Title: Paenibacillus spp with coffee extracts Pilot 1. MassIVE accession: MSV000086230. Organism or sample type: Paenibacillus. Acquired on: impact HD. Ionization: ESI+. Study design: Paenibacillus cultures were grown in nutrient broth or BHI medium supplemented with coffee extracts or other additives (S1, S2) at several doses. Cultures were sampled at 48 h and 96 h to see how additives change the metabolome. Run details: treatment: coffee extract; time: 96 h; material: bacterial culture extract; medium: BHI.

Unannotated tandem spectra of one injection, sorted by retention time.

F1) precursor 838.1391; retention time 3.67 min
**S over 50%** 245.0940
**M 10 to 50%** 70.0206, 86.0561, 200.1142, 229.1322, 244.1115, 246.0983, 340.1527, 344.1715, 455.2603, 583.3250, 584.3306, 653.3644, 827.4327

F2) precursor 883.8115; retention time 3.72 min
**S over 50%** 226.0968, 227.0826, 340.1505, 344.1694, 473.2701
**M 10 to 50%** 173.1016, 229.1327, 245.0964, 345.1700, 425.2425, 453.2397, 474.2787, 583.3229, 817.4420

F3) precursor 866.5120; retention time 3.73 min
**S over 50%** 473.2700
**M 10 to 50%** 344.1694, 376.2121, 474.2738
**W up to 10%** 200.1148, 217.1119, 245.1068, 279.1551, 342.1686, 360.1827, 475.2761, 572.3434, 583.3229, 638.3505

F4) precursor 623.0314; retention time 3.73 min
**S over 50%** 540.0031, 623.0316
**M 10 to 50%** 331.9410, 393.9606, 413.9694, 415.9637, 455.9816, 475.9882, 477.9845, 558.0151
**W up to 10%** 289.9276, 351.9483, 457.9760, 541.0038

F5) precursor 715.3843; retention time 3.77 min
**S over 50%** 229.1341
**M 10 to 50%** 120.0464, 144.0507, 186.0659, 215.0951, 217.1114, 230.1364, 245.1091, 312.1581, 340.1535, 358.1632, 473.2701, 487.2267, 715.3815

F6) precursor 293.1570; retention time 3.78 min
**S over 50%** 193.1456, 293.1572
**M 10 to 50%** 151.0931, 194.1475
**W up to 10%** 81.0277, 91.0148, 93.0313, 98.9367, 105.0342, 107.0228, 110.0347, 120.0473, 136.0676, 150.0867

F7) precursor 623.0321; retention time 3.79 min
**S over 50%** 540.0034, 623.0316
**M 10 to 50%** 183.1239, 273.1176, 293.1573, 331.9407, 393.9612, 413.9681, 415.9652, 455.9818, 475.9904, 477.9848, 558.0151
**W up to 10%** 541.0052

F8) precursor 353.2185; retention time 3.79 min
**S over 50%** 353.2174
**M 10 to 50%** 70.0199, 110.0350, 120.0479, 351.2033
**W up to 10%** 86.0560, 98.9362, 112.0521, 129.0688, 130.0331, 144.0501, 156.0511, 159.0627, 167.0917

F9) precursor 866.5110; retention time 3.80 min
**S over 50%** 473.2708
**M 10 to 50%** 376.2146, 474.2727
**W up to 10%** 120.0464, 200.1143, 229.1335, 245.1065, 342.1685, 360.1844, 453.2380, 475.2763, 572.3426, 638.3524, 653.3591

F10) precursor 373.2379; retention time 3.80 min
**S over 50%** 273.1429, 373.2379
**M 10 to 50%** 120.0463, 125.0733, 131.0165, 274.1458
**W up to 10%** 103.0171, 107.0122, 110.0346, 126.0784, 129.0689, 130.0318, 311.1391, 329.1526

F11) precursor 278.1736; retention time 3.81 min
**S over 50%** 105.0327, 117.0349, 191.0607, 205.0774, 218.0869, 233.1118
**M 10 to 50%** 91.0146, 129.0368, 155.0559, 178.0515, 179.0588, 203.0619, 204.0695, 278.1734

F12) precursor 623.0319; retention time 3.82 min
**S over 50%** 540.0040, 623.0319
**M 10 to 50%** 331.9406, 393.9622, 413.9694, 415.9652, 455.9826, 475.9888, 477.9843, 558.0138
**W up to 10%** 289.9275, 351.9509, 457.9771, 541.0049

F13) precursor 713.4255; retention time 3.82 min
**S over 50%** 473.2707
**M 10 to 50%** 217.1115, 245.1088, 279.1548, 376.2122, 474.2747
**W up to 10%** 120.0461, 195.0890, 229.1342, 241.1349, 342.1678, 360.1826, 377.2163, 475.2765

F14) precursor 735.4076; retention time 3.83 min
**S over 50%** 735.4069
**M 10 to 50%** 622.3223, 623.3235
**W up to 10%** 86.0557, 110.0345, 120.0461, 129.0687, 183.1244, 211.1219, 217.1120, 229.1335, 245.1114, 475.2478, 576.3120

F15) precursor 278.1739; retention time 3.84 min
**S over 50%** 105.0330, 117.0348, 191.0608, 205.0775, 218.0871, 233.1117
**M 10 to 50%** 91.0146, 129.0367, 155.0562, 178.0512, 179.0589, 203.0617, 204.0694, 278.1741

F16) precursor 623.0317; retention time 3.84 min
**S over 50%** 540.0027, 623.0317
**M 10 to 50%** 331.9407, 393.9619, 413.9690, 415.9645, 455.9820, 475.9879, 477.9834, 558.0148
**W up to 10%** 289.9276, 351.9502, 457.9788, 541.0066

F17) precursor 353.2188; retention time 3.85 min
**S over 50%** 353.2175
**M 10 to 50%** 70.0201, 110.0351, 120.0464, 129.0682, 130.0324, 306.1831, 351.2015
**W up to 10%** 86.0560, 98.9379, 107.0127, 156.0516, 159.0612, 231.1017

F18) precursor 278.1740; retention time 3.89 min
**S over 50%** 91.0145, 105.0327, 117.0349, 191.0606, 205.0772, 218.0870, 233.1118
**M 10 to 50%** 155.0562, 178.0513, 179.0589, 192.0662, 203.0619, 204.0694, 278.1737

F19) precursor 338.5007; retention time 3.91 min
**S over 50%** 110.0352, 244.1458
**M 10 to 50%** 70.0203, 84.0407, 120.0454, 129.0690, 147.0826, 168.0850, 248.1305, 256.9482, 266.1391, 274.9584, 292.9718, 313.1737

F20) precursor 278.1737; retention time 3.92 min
**S over 50%** 105.0328, 117.0348, 191.0606, 205.0770, 218.0873, 233.1121
**M 10 to 50%** 91.0146, 155.0556, 178.0512, 179.0589, 192.0665, 203.0624, 204.0688, 278.1732

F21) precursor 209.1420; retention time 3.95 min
**S over 50%** 125.0737
**M 10 to 50%** 82.0107, 167.0902, 209.1417
**W up to 10%** 69.0004, 70.0208, 81.0026, 83.0175, 98.0223, 126.0765, 149.0766, 154.0434, 179.0911, 191.1289

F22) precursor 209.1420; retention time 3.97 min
**S over 50%** 125.0738
**M 10 to 50%** 82.0113, 167.0903, 209.1422
**W up to 10%** 68.9999, 81.0028, 83.0182, 109.0399, 126.0765, 147.0609, 148.0691, 149.0767, 179.0919, 191.1289

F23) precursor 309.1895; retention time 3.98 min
**S over 50%** 207.1623
**M 10 to 50%** 165.1111, 208.1653, 309.1895
**W up to 10%** 98.9377, 110.0355, 121.0427, 122.0490, 123.0553, 149.0763, 150.0848, 164.1044, 192.1371, 307.2593

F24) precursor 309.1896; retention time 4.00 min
**S over 50%** 207.1624, 309.1894
**M 10 to 50%** 121.0416, 165.1110, 208.1669, 307.1729
**W up to 10%** 98.9386, 110.0357, 120.0446, 130.0329, 150.0828, 164.1020, 192.1405, 307.2602

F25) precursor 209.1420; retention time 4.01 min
**S over 50%** 125.0737
**M 10 to 50%** 82.0111, 167.0900, 209.1420
**W up to 10%** 69.0004, 81.0030, 83.0178, 98.0227, 109.0395, 123.0218, 124.0292, 126.0772, 149.0779, 179.0919

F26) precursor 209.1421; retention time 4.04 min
**S over 50%** 125.0736, 169.0486, 193.0510
**M 10 to 50%** 70.0204, 82.0112, 124.0300, 167.0330, 167.0894, 209.1430
**W up to 10%** 98.0222, 123.0206, 138.0956, 154.0451, 168.0425

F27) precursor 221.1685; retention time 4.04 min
**S over 50%** 207.0096, 208.9884
**M 10 to 50%** 98.9375, 169.0073, 190.9768
**W up to 10%** 73.0026, 81.0286, 91.0170, 116.9513, 147.0866, 188.9965, 209.9955, 210.9843, 214.9632

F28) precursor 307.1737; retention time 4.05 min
**S over 50%** 307.1730
**M 10 to 50%** 207.1632
**W up to 10%** 84.0431, 93.0315, 98.9362, 110.0334, 116.9502, 121.0414, 130.0334, 149.0658, 165.1113, 208.1650, 287.1400, 305.1610

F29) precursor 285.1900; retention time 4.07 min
**S over 50%** 81.0284, 95.0465, 121.0665, 133.0690, 147.0864, 203.1560
**M 10 to 50%** 93.0309, 107.0490, 109.0647, 119.0500, 123.0827, 135.0850, 149.1022, 161.1039

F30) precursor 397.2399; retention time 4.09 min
**S over 50%** 265.1501, 397.2391
**W up to 10%** 130.0317, 149.0899, 233.1574, 249.1773, 261.1781, 266.1539, 306.1786, 321.1618, 339.1729, 340.1775, 351.2328, 355.1902

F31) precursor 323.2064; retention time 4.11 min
**S over 50%** 323.2053
**M 10 to 50%** 110.0341
**W up to 10%** 70.0231, 98.9351, 104.9566, 120.0483, 130.0307, 132.0472, 143.0066, 165.0145, 179.0926, 305.1239, 305.1903, 321.2421

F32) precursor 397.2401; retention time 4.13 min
**S over 50%** 397.2391
**M 10 to 50%** 265.1500
**W up to 10%** 84.0384, 120.0469, 233.1586, 248.1694, 249.1777, 261.1771, 266.1537, 321.1607, 339.1693, 351.2326, 355.1866, 357.1848

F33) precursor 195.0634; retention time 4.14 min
**S over 50%** 138.0346
**M 10 to 50%** 83.0192, 110.0350, 123.0086, 195.0634
**W up to 10%** 70.0212, 98.0211, 109.0027, 130.0344, 132.9263, 139.0380, 150.9395, 153.0363, 154.0441

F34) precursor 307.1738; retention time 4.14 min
**S over 50%** 307.1731
**M 10 to 50%** 98.9393, 130.0316, 155.0525
**W up to 10%** 110.0348, 116.9487, 120.0486, 135.0582, 165.1099, 169.0703, 207.1632, 244.0889, 249.1235, 291.2235

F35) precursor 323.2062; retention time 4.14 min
**S over 50%** 323.2055
**M 10 to 50%** 321.2359
**W up to 10%** 70.0216, 110.0345, 120.0442, 121.0305, 130.0302, 132.0480, 136.0427, 155.0518, 165.0740, 231.1019, 261.0763, 305.1877

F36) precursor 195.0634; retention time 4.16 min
**S over 50%** 138.0345
**M 10 to 50%** 110.0350, 123.0089, 195.0631
**W up to 10%** 69.0004, 70.0209, 83.0194, 98.0213, 109.0034, 111.0187, 124.0788, 132.9272, 139.0367, 154.0439

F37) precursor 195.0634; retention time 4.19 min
**S over 50%** 138.0344
**M 10 to 50%** 110.0349, 123.0085, 195.0628
**W up to 10%** 69.0008, 70.0211, 83.0189, 98.0210, 109.0042, 124.0785, 132.9248, 139.0368, 150.9387, 154.0430

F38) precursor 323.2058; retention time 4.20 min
**S over 50%** 321.1910, 323.2059
**M 10 to 50%** 84.0396, 104.9564, 110.0365, 285.1257, 301.0964, 303.1353, 321.2408
**W up to 10%** 70.0226, 105.0334, 120.0454, 129.0722, 130.0343

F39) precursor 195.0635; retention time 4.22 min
**S over 50%** 138.0346
**M 10 to 50%** 83.0194, 110.0352, 123.0083, 195.0631
**W up to 10%** 70.0214, 98.0209, 109.0036, 111.0194, 124.0788, 132.9254, 139.0380, 150.9391, 154.0422

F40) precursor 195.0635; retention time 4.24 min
**S over 50%** 138.0345
**M 10 to 50%** 110.0352, 123.0087, 195.0627
**W up to 10%** 69.0007, 70.0206, 83.0193, 98.0212, 109.0037, 124.0767, 132.9251, 139.0373, 150.9394, 154.0445

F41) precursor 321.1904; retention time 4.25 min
**S over 50%** 321.1895
**W up to 10%** 81.0282, 86.0533, 98.9345, 105.0350, 110.0348, 120.0489, 156.0490, 231.1073, 234.1166, 234.9414, 273.1234, 301.0961

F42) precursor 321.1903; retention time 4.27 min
**S over 50%** 321.1899
**M 10 to 50%** 110.0345
**W up to 10%** 70.0211, 84.0393, 98.9374, 104.9554, 112.0505, 120.0491, 156.0489, 196.0712, 233.0479

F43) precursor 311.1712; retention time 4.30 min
**S over 50%** 209.0944
**M 10 to 50%** 111.0080, 153.0255, 191.0814, 237.0928
**W up to 10%** 98.9371, 105.0336, 108.9923, 125.0264, 135.0124, 163.0830, 181.0969, 192.0859, 210.0982

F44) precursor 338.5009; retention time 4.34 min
**S over 50%** 110.0351, 136.0437, 165.0257
**M 10 to 50%** 70.0219, 84.0405, 98.9371, 123.0109, 129.0708, 130.0536, 147.0823, 244.1460, 256.9460, 274.9581, 292.9695

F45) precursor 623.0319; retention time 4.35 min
**S over 50%** 540.0035, 623.0322
**M 10 to 50%** 331.9414, 393.9613, 413.9694, 415.9638, 455.9810, 475.9876, 477.9846, 558.0147
**W up to 10%** 289.9273, 351.9485, 457.9778, 541.0068

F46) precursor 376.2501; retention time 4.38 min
**S over 50%** 376.2500
**M 10 to 50%** 209.1058, 275.1592, 292.1869, 293.1718, 302.1717
**W up to 10%** 125.0374, 126.0215, 208.1212, 218.1069, 219.0921, 294.1748, 303.1746, 358.2367

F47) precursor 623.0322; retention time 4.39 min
**S over 50%** 540.0034, 623.0314
**M 10 to 50%** 331.9406, 351.9486, 393.9607, 413.9683, 415.9646, 455.9819, 475.9883, 477.9844, 558.0150
**W up to 10%** 289.9272, 398.2332, 541.0063

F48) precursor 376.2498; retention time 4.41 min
**S over 50%** 376.2495
**M 10 to 50%** 209.1058, 275.1584, 292.1862, 293.1717, 302.1721
**W up to 10%** 125.0371, 126.0217, 208.1224, 210.1087, 218.1068, 276.1636, 303.1737, 358.2372

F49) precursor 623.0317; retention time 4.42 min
**S over 50%** 540.0035, 623.0317
**M 10 to 50%** 331.9405, 393.9622, 413.9686, 415.9650, 455.9826, 475.9888, 477.9846, 558.0148
**W up to 10%** 289.9286, 290.9116, 351.9483, 541.0055

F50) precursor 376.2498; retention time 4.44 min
**S over 50%** 376.2497
**M 10 to 50%** 209.1061, 218.1083, 275.1596, 292.1873, 293.1713, 302.1719
**W up to 10%** 126.0212, 208.1211, 210.0903, 219.0916, 294.1758, 303.1750, 358.2372

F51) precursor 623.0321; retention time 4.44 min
**S over 50%** 540.0031, 623.0317
**M 10 to 50%** 331.9402, 393.9614, 413.9684, 415.9658, 455.9811, 475.9886, 477.9854, 541.0071, 558.0158
**W up to 10%** 289.9300, 351.9489, 457.9743

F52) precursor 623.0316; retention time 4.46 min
**S over 50%** 540.0027, 623.0308
**M 10 to 50%** 289.9273, 331.9417, 393.9619, 413.9693, 415.9650, 455.9814, 475.9874, 477.9844, 558.0144
**W up to 10%** 351.9477, 457.9779, 541.0068

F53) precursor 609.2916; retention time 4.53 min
**S over 50%** 119.0507, 195.0631
**M 10 to 50%** 135.0482, 196.0658, 437.1871
**W up to 10%** 107.0491, 120.0539, 129.0232, 133.0305, 138.0342, 281.1211, 351.1720, 369.1789, 438.1881

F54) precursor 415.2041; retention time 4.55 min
**S over 50%** 119.0507
**M 10 to 50%** 107.0486, 135.0477
**W up to 10%** 91.0148, 104.0248, 110.0368, 120.0549, 133.0320, 136.0470, 154.1302, 155.0501, 210.1961, 297.1599, 315.1717

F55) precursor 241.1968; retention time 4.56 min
**S over 50%** 98.9369
**M 10 to 50%** 116.9507, 134.9646
**W up to 10%** 69.0249, 93.0297, 95.0468, 97.0254, 107.0485, 109.0641, 110.0363, 121.0690, 139.9694, 152.9765, 154.0438

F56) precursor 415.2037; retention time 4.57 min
**S over 50%** 119.0511
**M 10 to 50%** 91.0150, 110.0341, 135.0473, 155.0520, 210.1974, 315.1685
**W up to 10%** 86.0543, 107.0501, 108.0525, 120.0486, 123.0814, 267.2242, 297.1612

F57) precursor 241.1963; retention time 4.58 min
**S over 50%** 98.9371
**M 10 to 50%** 93.0301, 116.9511, 134.9642
**W up to 10%** 81.0302, 83.0440, 91.0146, 95.0468, 97.0286, 107.0489, 135.0852, 149.0990, 152.9777, 176.9772

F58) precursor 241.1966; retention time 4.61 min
**S over 50%** 98.9370
**M 10 to 50%** 116.9510, 134.9642
**W up to 10%** 69.0272, 84.0410, 95.0446, 120.0442, 121.0711, 139.9683, 149.1034, 152.9774, 154.0432, 157.9822, 158.9673

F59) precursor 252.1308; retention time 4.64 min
**S over 50%** 209.0716
**M 10 to 50%** 183.0656, 210.0772, 252.1306
**W up to 10%** 130.0317, 142.0269, 167.0447, 169.0489, 181.0523, 182.0581, 196.0616, 197.0709, 208.0657, 237.1092

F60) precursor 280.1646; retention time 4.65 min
**S over 50%** 121.0422, 163.0944, 280.1650
**M 10 to 50%** 91.0158, 105.0322, 108.0306, 117.0332, 130.0338, 148.0698, 191.0605, 205.0773, 218.0882, 233.1123, 238.1116

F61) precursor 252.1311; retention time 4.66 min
**S over 50%** 209.0719
**M 10 to 50%** 210.0770, 252.1303
**W up to 10%** 130.0351, 142.0337, 156.0492, 157.0482, 169.0507, 181.0489, 182.0571, 183.0641, 208.0643, 211.0840, 237.1047

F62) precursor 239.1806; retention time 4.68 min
**S over 50%** 98.9375
**M 10 to 50%** 116.9505, 134.9648
**W up to 10%** 81.0302, 91.0138, 95.0493, 107.0495, 119.0539, 121.0657, 133.0694, 152.9781, 157.9847, 175.9989, 176.9826

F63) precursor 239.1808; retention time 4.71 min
**S over 50%** 98.9370
**M 10 to 50%** 116.9513, 134.9641
**W up to 10%** 67.0093, 79.0106, 81.0284, 93.0281, 95.0460, 110.0372, 123.0852, 139.9698, 152.9767, 165.1121, 191.1280

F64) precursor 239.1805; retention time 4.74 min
**S over 50%** 98.9370, 116.9506
**M 10 to 50%** 134.9639
**W up to 10%** 93.0301, 95.0467, 147.0605, 152.9777, 165.1096, 175.9967

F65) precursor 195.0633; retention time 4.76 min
**S over 50%** 138.0343
**M 10 to 50%** 110.0352, 123.0086, 195.0627
**W up to 10%** 70.0207, 83.0193, 98.0214, 107.0230, 108.0311, 109.0023, 139.0382, 150.0849, 151.0925, 154.0432

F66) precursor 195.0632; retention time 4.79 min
**S over 50%** 138.0346
**M 10 to 50%** 110.0354, 123.0089, 195.0635
**W up to 10%** 83.0186, 107.0216, 108.0311, 109.0038, 111.0384, 139.0368, 150.0840, 151.0933, 154.0444, 193.1444

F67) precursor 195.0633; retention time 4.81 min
**S over 50%** 138.0346
**M 10 to 50%** 83.0192, 110.0351, 123.0086, 195.0630
**W up to 10%** 69.0012, 70.0210, 98.0210, 107.0225, 108.0318, 109.0034, 111.0210, 124.0771, 139.0381

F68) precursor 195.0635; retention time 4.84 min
**S over 50%** 138.0347
**M 10 to 50%** 110.0356, 123.0087, 195.0630
**W up to 10%** 69.0015, 70.0212, 83.0191, 98.0220, 109.0032, 124.0789, 132.9271, 139.0378, 150.9389, 154.0444

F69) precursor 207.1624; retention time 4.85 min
**S over 50%** 121.0414, 165.1115
**M 10 to 50%** 122.0488, 149.0779, 150.0836, 164.1026, 192.1367, 207.1622
**W up to 10%** 108.0317, 123.0213, 125.0731, 150.0365, 154.0429, 166.1131

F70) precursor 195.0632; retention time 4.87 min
**S over 50%** 138.0347
**M 10 to 50%** 110.0350, 123.0088, 195.0627
**W up to 10%** 69.0003, 70.0208, 83.0188, 98.0221, 109.0041, 111.0195, 132.9246, 139.0372, 150.9391, 154.0425

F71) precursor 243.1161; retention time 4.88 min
**S over 50%** 98.9375
**M 10 to 50%** 116.9519, 120.0456, 134.9643
**W up to 10%** 98.0225, 99.9398, 124.0552, 152.9845, 154.0425, 157.9832, 176.9550, 198.0877, 199.0988, 241.1501

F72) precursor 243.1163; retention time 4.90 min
**S over 50%** 98.9368
**M 10 to 50%** 98.0208, 116.9512, 120.0470, 134.9643, 154.0434, 241.1511
**W up to 10%** 102.9291, 107.0233, 121.0404, 152.9777, 153.0354, 199.1001, 226.1229

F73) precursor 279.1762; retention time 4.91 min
**S over 50%** 183.0695
**M 10 to 50%** 91.0152, 105.0327, 115.0195, 117.0347, 129.0355, 149.0774, 155.0338, 155.0561, 179.0582, 191.0613, 197.0858, 218.0874, 233.1113

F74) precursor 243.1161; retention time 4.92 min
**S over 50%** 98.9369
**M 10 to 50%** 116.9509, 120.0471, 134.9647, 152.9802, 154.0421
**W up to 10%** 70.0196, 99.9409, 102.9297, 117.9517, 124.0529, 132.9282, 153.0405, 241.1489

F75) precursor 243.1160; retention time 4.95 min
**S over 50%** 98.9374, 116.9504
**M 10 to 50%** 134.9637
**W up to 10%** 98.0212, 99.9401, 104.9544, 120.0458, 124.0536, 125.0397, 152.9739, 153.0368, 154.0466, 185.0595, 243.1177

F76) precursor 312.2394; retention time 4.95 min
**S over 50%** 128.0740, 214.1573
**M 10 to 50%** 112.0766, 116.0720, 195.1389, 196.1461, 294.2266, 312.2378
**W up to 10%** 81.0276, 98.9388, 120.0482, 194.1258, 210.1602, 215.1636

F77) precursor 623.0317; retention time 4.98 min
**S over 50%** 540.0031, 623.0312
**M 10 to 50%** 331.9407, 351.9492, 393.9615, 413.9685, 415.9655, 455.9815, 475.9880, 477.9835, 558.0146
**W up to 10%** 289.9272, 457.9764, 541.0041

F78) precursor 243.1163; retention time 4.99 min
**S over 50%** 98.9369
**M 10 to 50%** 116.9502, 120.0455, 124.0511, 134.9641, 154.0442
**W up to 10%** 70.0226, 98.0200, 99.9405, 102.9303, 103.0177, 139.9710, 152.9773, 157.9828

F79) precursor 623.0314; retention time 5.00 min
**S over 50%** 540.0031, 623.0314
**M 10 to 50%** 331.9418, 393.9615, 413.9673, 415.9642, 455.9811, 475.9886, 477.9841, 541.0045, 558.0145
**W up to 10%** 289.9276, 351.9498, 457.9768

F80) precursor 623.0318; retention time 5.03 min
**S over 50%** 540.0029, 623.0314
**M 10 to 50%** 289.9269, 331.9410, 393.9612, 413.9688, 415.9650, 455.9810, 475.9878, 477.9833, 541.0026, 558.0146
**W up to 10%** 287.9323, 351.9509

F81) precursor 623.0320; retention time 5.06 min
**S over 50%** 540.0035, 623.0316
**M 10 to 50%** 331.9415, 393.9620, 413.9684, 415.9653, 455.9816, 475.9881, 477.9839, 541.0050, 558.0135
**W up to 10%** 289.9279, 351.9493, 457.9769

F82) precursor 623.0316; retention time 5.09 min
**S over 50%** 540.0037, 623.0311
**M 10 to 50%** 331.9414, 351.9486, 393.9605, 413.9687, 415.9655, 455.9825, 475.9891, 477.9849, 558.0156
**W up to 10%** 289.9274, 353.9445, 541.0081

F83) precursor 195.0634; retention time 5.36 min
**S over 50%** 138.0347
**M 10 to 50%** 83.0192, 110.0353, 123.0082, 195.0634
**W up to 10%** 70.0210, 98.0214, 109.0033, 111.0201, 132.9263, 139.0357, 150.9386, 151.0682, 154.0453

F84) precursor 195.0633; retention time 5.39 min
**S over 50%** 138.0340
**M 10 to 50%** 83.0196, 110.0351, 123.0092, 195.0634
**W up to 10%** 69.0007, 70.0199, 98.0218, 109.0022, 111.0167, 124.0786, 132.9253, 139.0367, 154.0438

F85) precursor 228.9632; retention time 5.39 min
**S over 50%** 64.9328, 102.0525, 181.0721
**M 10 to 50%** 86.0581, 124.0534

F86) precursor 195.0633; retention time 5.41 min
**S over 50%** 138.0347
**M 10 to 50%** 110.0351, 123.0085, 195.0630
**W up to 10%** 69.0003, 70.0199, 81.0015, 83.0187, 98.0220, 109.0029, 132.9250, 139.0375, 151.0681, 154.0437

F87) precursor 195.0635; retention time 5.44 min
**S over 50%** 138.0346
**M 10 to 50%** 110.0351, 123.0102, 195.0630
**W up to 10%** 68.9997, 72.0374, 83.0187, 98.0211, 109.0026, 111.0196, 124.0774, 139.0364, 153.0353, 154.0411

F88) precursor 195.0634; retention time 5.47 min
**S over 50%** 138.0345
**M 10 to 50%** 110.0348, 123.0086, 195.0627
**W up to 10%** 70.0220, 81.0023, 83.0188, 96.9993, 98.0202, 109.0045, 111.0195, 139.0372, 151.0713, 154.0448

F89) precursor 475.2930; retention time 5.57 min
**S over 50%** 251.0285, 307.0951, 363.1607
**M 10 to 50%** 252.0334, 308.0988, 364.1621
**W up to 10%** 172.9527, 174.9896, 186.9709, 228.9613, 269.0365, 309.1051, 419.2298, 473.3393

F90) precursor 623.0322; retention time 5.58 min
**S over 50%** 540.0038, 623.0311
**M 10 to 50%** 331.9418, 351.9487, 393.9619, 413.9684, 415.9621, 455.9817, 475.9882, 477.9850, 541.0049, 558.0148
**W up to 10%** 289.9297, 457.9783

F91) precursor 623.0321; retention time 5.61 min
**S over 50%** 540.0034, 623.0317
**M 10 to 50%** 331.9408, 393.9619, 413.9683, 415.9650, 455.9816, 475.9887, 477.9847, 558.0143
**W up to 10%** 289.9290, 351.9500, 457.9783, 541.0067
